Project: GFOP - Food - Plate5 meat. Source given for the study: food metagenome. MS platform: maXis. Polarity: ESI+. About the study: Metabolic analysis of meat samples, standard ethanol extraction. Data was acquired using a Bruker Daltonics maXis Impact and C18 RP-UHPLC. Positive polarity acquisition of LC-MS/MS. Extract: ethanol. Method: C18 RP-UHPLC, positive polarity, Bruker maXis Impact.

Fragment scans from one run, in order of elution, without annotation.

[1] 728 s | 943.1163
peak_mz;Int. [%]
227.200;23.6
228.202;4.1
255.230;10.9
256.230;3.2
283.263;3.1
774.542;2.8
863.553;2.6
943.118;100.0

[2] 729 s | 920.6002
peak_mz;Int. [%]
227.203;16.2
228.201;5.0
255.231;7.3
885.589;5.2
918.126;3.7
920.602;100.0

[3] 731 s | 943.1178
peak_mz;Int. [%]
199.171;3.1
227.201;16.9
228.205;3.7
255.231;7.9
283.259;2.6
774.543;3.9
940.150;2.5
941.144;2.9
943.119;100.0

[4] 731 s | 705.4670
peak_mz;Int. [%]
157.127;9.8
475.289;9.3
533.321;8.9
649.427;7.9
690.125;10.9
703.432;7.8
705.465;100.0

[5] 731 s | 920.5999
peak_mz;Int. [%]
227.200;18.4
228.205;4.0
255.235;8.9
780.533;2.7
920.605;100.0

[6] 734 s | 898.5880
peak_mz;Int. [%]
199.169;3.2
227.201;21.6
255.232;7.2
819.528;3.5
895.740;4.1
898.587;100.0

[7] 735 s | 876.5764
peak_mz;Int. [%]
183.175;4.6
227.197;12.3
228.205;4.0
255.233;11.2
810.603;4.6
872.574;3.5
873.084;8.1
876.575;100.0

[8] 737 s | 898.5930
peak_mz;Int. [%]
227.201;17.5
255.229;11.3
895.730;6.9
896.114;5.6
896.756;3.8
898.589;100.0

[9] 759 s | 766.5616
peak_mz;Int. [%]
120.963;5.6
164.010;16.6
184.074;100.0
603.530;12.8
625.514;15.4
626.524;6.2
627.533;7.3
707.499;5.6
723.491;13.9
724.493;7.1

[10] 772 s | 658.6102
peak_mz;Int. [%]
658.611;100.0

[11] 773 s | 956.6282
peak_mz;Int. [%]
227.198;13.8
956.628;100.0

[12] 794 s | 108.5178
peak_mz;Int. [%]
57.937;74.1
88.005;40.1
97.010;100.0
101.949;34.6
102.957;28.1
106.016;58.6

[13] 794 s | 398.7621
peak_mz;Int. [%]
115.963;19.8
116.971;10.9
133.972;10.5
163.016;23.0
184.072;12.8
319.195;29.4
331.220;19.1
337.207;100.0
338.208;23.5
355.217;17.2
